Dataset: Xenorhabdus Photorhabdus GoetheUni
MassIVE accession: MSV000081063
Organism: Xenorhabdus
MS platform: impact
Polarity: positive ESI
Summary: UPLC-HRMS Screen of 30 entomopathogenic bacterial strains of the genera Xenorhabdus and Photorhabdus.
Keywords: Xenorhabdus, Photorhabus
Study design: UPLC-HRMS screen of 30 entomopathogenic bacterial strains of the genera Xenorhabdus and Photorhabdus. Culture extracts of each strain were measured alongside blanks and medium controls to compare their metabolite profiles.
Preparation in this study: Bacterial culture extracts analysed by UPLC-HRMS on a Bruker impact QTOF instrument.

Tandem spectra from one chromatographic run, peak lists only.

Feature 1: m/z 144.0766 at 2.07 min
{(102.045,5) (103.053,4) (115.053,100) (116.058,12) (117.056,52) (117.066,36) (118.062,4) (127.053,14) (128.048,10) (142.064,16) (144.079,89)}

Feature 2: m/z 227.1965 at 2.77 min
{(97.074,11) (97.967,6) (98.059,5) (101.939,9) (103.053,8) (105.933,3) (106.063,4) (107.950,3) (114.100,22) (118.942,6) (119.046,5) (121.062,3) (125.070,100) (128.935,4) (128.949,8) (137.967,3) (139.095,8) (141.959,6) (145.927,5) (151.085,3) (153.101,28) (159.969,5) (165.055,8) (168.149,3) (169.142,3) (178.092,4) (181.098,66) (201.067,4)}

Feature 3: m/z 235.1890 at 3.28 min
{(97.074,23) (98.077,6) (112.084,4) (114.101,100) (115.050,7) (115.105,10) (117.067,7) (125.070,10) (128.046,5) (130.029,5) (130.062,11) (133.997,4) (139.095,10) (144.076,11) (146.056,6) (157.129,6) (158.095,17) (159.094,6) (168.120,5) (168.150,11) (169.081,5) (181.097,10) (182.100,7) (184.043,5) (187.123,13) (207.119,5) (210.172,8) (213.111,5)}

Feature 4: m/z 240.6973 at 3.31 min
{(97.074,37) (98.057,3) (99.090,3) (105.069,5) (110.069,3) (114.101,100) (115.104,3) (131.128,11) (139.097,7) (141.101,6) (141.124,4) (153.101,5) (156.122,12) (168.148,4) (184.154,4) (185.175,3) (195.149,14) (196.151,3) (197.127,7) (210.170,13) (211.173,5) (212.176,4) (227.197,6) (232.184,5)}

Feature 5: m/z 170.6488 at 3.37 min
{(95.058,12) (96.079,6) (97.074,52) (98.058,8) (98.076,3) (99.061,7) (100.038,3) (106.091,3) (108.043,4) (108.936,3) (109.099,4) (114.101,100) (115.104,8) (121.084,4) (124.074,3) (126.089,12) (127.067,4) (131.127,6) (135.114,4) (139.100,4) (141.127,9) (142.077,4) (143.073,4) (144.078,5) (156.124,8) (167.155,3) (168.148,24) (169.071,6)}

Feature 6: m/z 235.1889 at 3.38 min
{(97.074,32) (114.101,100) (115.104,5) (125.069,4) (126.091,4) (131.127,10) (135.113,9) (139.097,9) (156.123,12) (160.801,19) (161.136,5) (168.149,4) (179.165,5) (181.097,7) (182.100,4) (184.133,7) (185.178,5) (201.159,5) (206.169,6) (210.172,9) (227.197,3) (235.190,11)}

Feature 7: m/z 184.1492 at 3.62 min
{(97.074,79) (97.967,5) (98.077,6) (99.090,6) (114.101,100) (118.941,3) (126.090,4) (128.938,4) (139.096,10) (156.123,10)}

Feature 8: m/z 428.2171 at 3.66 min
{(101.070,7) (104.050,5) (110.070,4) (183.149,6) (199.108,4) (213.123,4) (217.118,30) (218.121,6) (269.106,13) (296.160,11) (302.145,4) (314.171,22) (314.833,12) (315.171,7) (316.142,5) (324.656,9) (356.179,12) (363.179,5) (366.173,6) (367.292,88) (368.295,11) (380.171,40) (380.673,21) (397.166,9) (422.215,100) (422.883,40) (423.214,9) (428.218,13)}

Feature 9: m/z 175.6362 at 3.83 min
{(97.074,78) (98.077,6) (114.101,100) (131.127,4) (139.096,23) (156.123,5)}

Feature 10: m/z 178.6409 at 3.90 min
{(97.074,45) (114.101,100) (115.104,4) (131.128,8) (139.097,17) (141.102,3) (156.124,18) (168.148,4)}

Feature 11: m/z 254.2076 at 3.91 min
{(95.060,7) (97.075,36) (98.078,10) (99.089,13) (103.052,30) (103.073,8) (104.056,10) (110.069,40) (114.101,91) (116.106,7) (120.079,100) (121.081,7) (129.068,6) (130.065,14) (131.070,6) (133.061,9) (136.074,11) (142.125,6) (156.076,12) (157.077,13) (166.064,9) (171.063,7) (171.148,8) (178.133,7) (199.143,8) (210.169,9) (213.159,9) (226.151,12)}

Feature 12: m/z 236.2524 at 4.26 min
{(97.074,58) (98.005,7) (103.052,6) (105.069,15) (110.067,10) (111.984,6) (112.086,6) (114.036,6) (114.101,100) (115.103,10) (120.083,6) (126.036,21) (129.010,16) (139.095,12) (141.010,8) (149.104,10) (155.035,6) (156.125,19) (166.097,8) (171.058,17) (181.075,14) (183.057,19) (193.119,8) (195.092,6) (210.083,12) (210.170,12) (223.086,12) (225.105,67)}

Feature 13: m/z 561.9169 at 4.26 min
{(110.069,14) (120.080,17) (129.100,22) (159.091,7) (166.058,9) (185.164,28) (187.107,34) (188.110,10) (200.142,8) (201.124,25) (203.101,29) (211.144,8) (213.117,8) (213.162,13) (215.137,7) (217.120,22) (233.167,10) (235.118,7) (244.133,7) (300.154,100) (301.158,21) (314.171,18) (369.168,7) (437.209,7) (445.737,9) (558.339,7) (559.301,7) (560.310,11)}

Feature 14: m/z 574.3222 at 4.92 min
{(110.070,4) (120.079,9) (183.149,65) (184.152,6) (211.144,60) (212.147,5) (217.133,36) (218.136,7) (229.154,3) (233.150,8) (245.129,33) (246.132,4) (312.190,5) (326.207,3) (330.202,100) (331.205,18) (342.182,10) (455.266,5) (462.234,7) (477.271,9) (574.323,32)}

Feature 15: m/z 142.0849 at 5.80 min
{(97.075,14) (97.968,20) (101.036,14) (103.039,17) (103.950,15) (112.084,21) (115.054,100) (116.058,24) (117.061,57) (118.060,53) (120.043,27) (123.963,11) (127.054,17) (128.046,62) (128.066,21) (129.042,25) (135.062,21)}

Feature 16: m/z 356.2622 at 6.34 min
{(95.083,11) (116.069,20) (120.079,9) (129.101,68) (257.196,12) (281.968,37) (282.218,23) (286.207,17) (286.873,9) (312.733,6) (321.245,7) (336.915,10) (342.250,7) (346.914,7) (347.249,16) (350.258,18) (350.929,24) (351.262,11) (352.260,8) (356.262,100)}

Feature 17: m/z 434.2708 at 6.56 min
{(116.069,11) (120.080,31) (129.101,30) (132.101,64) (149.022,7) (169.133,14) (184.138,10) (197.129,29) (245.129,7) (247.165,31) (257.198,7) (279.169,12) (281.193,7) (293.109,22) (295.189,95) (295.690,21) (296.195,51) (342.183,15) (343.185,6) (354.728,6) (366.278,11) (367.271,10) (370.278,6) (376.222,7) (393.250,12) (395.265,100) (396.267,23) (432.296,7)}

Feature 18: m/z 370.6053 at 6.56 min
{(95.084,11) (97.100,13) (129.101,100) (257.196,15) (326.235,11) (344.916,9) (358.933,17) (359.267,10) (363.936,20) (364.273,11) (364.937,58) (365.272,23) (365.930,12) (366.276,17) (366.944,22) (367.255,9) (368.274,45) (368.940,18)}

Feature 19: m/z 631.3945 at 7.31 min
{(102.090,4) (118.067,36) (129.100,4) (196.133,3) (199.181,4) (227.175,6) (231.152,48) (232.155,7) (233.164,8) (259.147,53) (260.151,6) (261.159,16) (274.191,17) (309.217,6) (326.243,3) (358.215,50) (359.219,8) (360.226,15) (439.326,3) (469.336,5) (471.299,100) (472.303,27) (473.311,35) (474.311,5)}

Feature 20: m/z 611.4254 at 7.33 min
{(98.094,10) (100.110,4) (199.180,19) (227.175,42) (228.178,5) (239.175,6) (241.191,4) (274.191,9) (286.191,4) (326.243,9) (338.243,30) (339.246,5) (340.258,4) (451.327,100) (452.330,23) (453.340,10)}

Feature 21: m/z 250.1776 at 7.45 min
{(140.048,13) (167.061,24) (195.056,18) (223.049,100)}

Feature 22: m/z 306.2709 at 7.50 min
{(95.084,4) (100.110,52) (101.113,3) (129.101,6) (144.080,100) (145.083,14) (161.108,6) (199.180,13) (213.177,10) (213.195,6) (227.175,30) (228.178,5) (241.190,13)}

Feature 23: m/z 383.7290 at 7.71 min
{(129.101,21) (190.032,7) (257.195,3) (295.056,10) (323.677,5) (323.927,3) (365.210,3) (366.279,2) (368.716,3) (368.965,3) (374.970,2) (375.723,2) (379.226,17) (379.726,8) (379.977,4) (380.225,8) (380.727,3) (383.729,100)}

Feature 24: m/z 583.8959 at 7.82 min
{(102.066,6) (116.069,6) (124.079,8) (129.101,7) (131.088,5) (133.085,14) (151.086,4) (168.106,3) (173.120,3) (177.113,5) (185.165,27) (196.134,4) (213.159,53) (214.161,6) (274.193,10) (312.227,40) (313.230,5) (425.312,100) (426.315,18) (427.318,4) (582.367,3)}

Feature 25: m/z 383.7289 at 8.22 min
{(97.099,3) (129.101,13) (190.032,7) (257.197,4) (260.081,3) (295.057,10) (312.112,2) (319.174,2) (321.245,4) (323.677,8) (323.927,6) (324.177,3) (374.724,3) (374.973,4) (375.222,4) (379.226,16) (379.727,11) (379.977,5) (380.227,2) (383.729,100)}

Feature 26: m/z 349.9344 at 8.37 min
{(95.083,1) (109.099,1) (129.101,1) (254.842,1) (269.855,1) (330.251,1) (344.261,1) (349.935,100)}

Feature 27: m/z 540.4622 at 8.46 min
{(95.083,7) (101.058,12) (102.066,45) (103.073,13) (109.074,22) (109.100,6) (115.074,7) (116.082,10) (124.079,45) (129.091,13) (131.069,6) (131.088,38) (133.085,98) (134.087,7) (138.095,6) (146.093,25) (147.100,16) (153.101,17) (168.107,14) (175.099,6) (175.115,7) (177.112,41) (191.128,16) (221.139,7) (279.182,6) (469.402,7) (487.414,13) (540.462,100)}

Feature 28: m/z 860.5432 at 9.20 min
{(120.079,36) (191.117,6) (199.180,6) (219.113,9) (227.175,10) (261.160,7) (267.170,49) (268.173,8) (285.180,33) (286.184,6) (316.223,4) (332.196,9) (374.243,6) (404.254,20) (405.258,5) (432.249,100) (433.253,31) (434.253,5) (445.282,5) (545.333,87) (546.336,26) (547.337,5) (558.367,5) (647.412,7) (658.417,45) (659.420,18) (771.502,19) (772.502,8)}

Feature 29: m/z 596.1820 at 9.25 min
{(101.058,18) (102.066,26) (103.074,16) (109.073,36) (116.082,16) (124.080,36) (129.090,16) (131.087,29) (133.085,100) (134.088,9) (138.094,9) (146.092,20) (147.101,21) (153.100,21) (160.110,13) (173.099,9) (175.116,10) (177.111,49) (182.122,9) (191.128,15) (227.176,18) (235.155,12) (295.058,9) (326.244,16) (439.328,48) (578.169,14) (592.346,42) (593.353,20)}

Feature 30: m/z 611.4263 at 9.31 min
{(98.095,3) (102.066,3) (109.074,3) (124.079,3) (131.087,3) (133.085,12) (183.185,23) (211.180,18) (239.175,64) (240.178,11) (274.191,11) (338.243,17) (339.247,4) (451.328,100) (452.331,28) (453.334,5)}

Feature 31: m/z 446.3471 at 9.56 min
{(97.098,1) (129.102,3) (151.086,2) (187.976,1) (322.087,1) (360.275,2) (366.279,2) (368.935,2) (408.126,1) (420.997,1) (421.989,2) (426.132,1) (428.337,1) (428.676,2) (428.811,2) (434.342,10) (434.675,7) (435.008,3) (435.343,2) (440.345,37) (440.679,29) (441.011,11) (441.348,6) (441.680,2) (444.283,4) (444.347,4) (444.678,1) (446.348,100)}

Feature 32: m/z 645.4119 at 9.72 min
{(101.058,22) (103.074,15) (116.081,15) (124.080,16) (129.091,27) (131.087,33) (133.084,100) (147.099,17) (171.113,26) (177.112,37) (191.130,24) (196.108,15) (205.144,14) (214.118,18) (221.139,18) (235.155,19) (284.197,41) (298.212,25) (412.218,16) (468.316,22) (525.302,21) (560.860,15) (581.406,18) (596.341,23) (597.350,17) (638.401,22) (638.910,19) (645.415,56)}

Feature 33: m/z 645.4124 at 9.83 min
{(133.085,17) (141.064,10) (146.093,10) (171.113,32) (177.113,12) (185.128,8) (214.119,10) (230.114,27) (284.196,42) (298.211,29) (355.234,14) (369.250,18) (369.287,9) (397.279,17) (412.219,12) (468.315,17) (481.323,12) (525.302,23) (553.407,9) (560.363,17) (560.863,13) (566.371,9) (581.403,29) (595.900,17) (596.341,45) (597.341,13) (600.886,11) (645.414,100)}

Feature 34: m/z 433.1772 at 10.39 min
{(100.074,100) (109.100,4) (119.084,20) (135.079,6) (137.070,38) (138.073,4) (151.086,4) (169.098,8) (179.082,22) (180.064,13) (196.108,21) (339.264,12) (421.305,4)}

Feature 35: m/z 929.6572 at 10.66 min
{(460.314,69) (461.317,19) (492.341,100) (493.344,32) (494.345,4)}

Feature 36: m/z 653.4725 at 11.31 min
{(140.143,17) (196.132,3) (239.210,4) (253.227,25) (254.229,6) (267.207,5) (274.191,16) (281.222,37) (282.224,6) (309.217,4) (352.295,14) (353.299,3) (380.290,75) (381.293,15) (382.296,4) (493.375,100) (494.378,22) (495.379,6) (653.472,3)}

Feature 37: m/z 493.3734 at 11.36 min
{(100.074,18) (107.965,59) (109.097,20) (123.116,19) (133.082,45) (140.138,26) (190.031,21) (191.067,18) (198.184,21) (253.226,31) (260.033,19) (261.107,19) (273.180,24) (281.222,75) (282.223,22) (325.234,32) (331.815,22) (349.729,31) (352.294,31) (380.293,100) (417.127,20) (419.110,51) (427.984,25) (474.333,22) (476.840,19) (486.379,20) (491.311,26) (493.372,21)}

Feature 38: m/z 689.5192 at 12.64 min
{(226.951,7) (239.236,14) (240.129,4) (313.273,15) (331.285,8) (353.266,72) (354.269,100) (355.272,61) (356.274,9) (358.246,7) (359.244,41) (359.744,17) (360.243,22) (360.745,8) (361.243,4) (479.249,5) (523.385,3) (524.383,14) (524.885,8) (525.383,9) (525.882,5)}

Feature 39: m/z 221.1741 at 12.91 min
{(95.083,55) (96.936,100) (97.939,10) (99.077,13) (103.052,14) (105.068,21) (107.083,14) (109.967,21) (112.931,9) (113.937,11) (114.947,20) (115.956,13) (118.040,12) (119.056,11) (121.064,13) (121.979,9) (131.000,10) (131.082,28) (137.962,29) (141.934,16) (147.113,10) (155.973,29) (159.964,9) (173.131,16) (179.976,10) (181.092,10) (208.034,17) (209.155,10)}

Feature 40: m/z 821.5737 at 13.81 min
{(98.070,4) (111.043,4) (112.085,32) (119.084,51) (120.088,4) (129.053,3) (133.063,4) (141.113,100) (142.116,6) (146.095,4) (679.458,5) (681.472,12) (682.475,8) (722.500,15) (723.503,7)}

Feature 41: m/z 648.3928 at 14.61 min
{(98.982,5) (106.948,6) (107.965,7) (119.084,45) (120.088,29) (129.053,4) (129.987,4) (133.085,6) (135.080,8) (141.115,5) (158.965,13) (174.936,9) (180.989,5) (182.092,3) (184.889,3) (199.003,9) (222.143,3) (226.951,27) (242.927,6) (243.941,5) (252.877,3) (283.175,6) (459.282,5) (577.492,3) (627.417,7) (645.514,4) (646.496,3) (648.396,100)}

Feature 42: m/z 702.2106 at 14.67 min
{(119.084,31) (147.064,9) (149.044,10) (158.964,10) (223.064,59) (224.064,9) (225.042,9) (226.951,54) (266.999,15) (281.050,32) (285.011,14) (297.082,17) (299.062,23) (341.019,27) (355.069,100) (356.071,32) (357.069,18) (359.029,17) (362.927,11) (371.101,64) (372.102,19) (373.097,12) (429.089,34) (430.087,11) (430.913,9) (431.086,11) (445.120,17) (446.122,9)}

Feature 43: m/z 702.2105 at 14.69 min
{(119.085,43) (149.043,11) (158.965,17) (207.033,9) (223.064,44) (225.044,15) (226.951,59) (267.000,16) (281.051,30) (285.012,15) (297.082,36) (299.063,29) (341.017,26) (342.020,15) (355.070,100) (356.071,26) (357.068,23) (359.030,20) (360.029,9) (362.927,16) (371.101,76) (372.102,22) (373.098,12) (429.090,38) (430.089,16) (430.916,12) (445.119,19) (446.124,13)}

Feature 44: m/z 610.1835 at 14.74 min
{(129.987,4) (147.064,16) (149.044,10) (221.084,30) (222.085,5) (226.952,6) (239.095,22) (240.094,4) (267.000,21) (281.051,24) (282.051,7) (283.262,7) (285.010,11) (286.009,4) (299.062,19) (326.967,5) (355.070,100) (356.071,27) (357.067,20) (358.067,9) (400.986,11) (415.036,9) (417.034,4) (418.997,4) (489.057,4) (607.395,7) (607.526,5) (610.183,9)}

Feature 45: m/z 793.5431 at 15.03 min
{(98.070,4) (112.086,27) (119.084,25) (120.088,3) (133.063,6) (141.113,100) (142.116,7) (158.964,3) (226.951,5) (239.236,5) (517.352,8) (519.367,5) (560.397,3) (651.426,11) (652.427,4) (653.437,4) (665.442,4) (694.468,21) (695.470,8) (735.495,3)}

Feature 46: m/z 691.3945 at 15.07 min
{(158.965,3) (226.953,13) (311.297,3) (313.273,4) (341.303,5) (495.266,6) (551.328,7) (607.390,7) (608.393,4) (619.526,16) (620.531,11) (663.453,11) (664.459,4) (686.438,32) (687.442,100) (688.444,26) (691.398,16)}
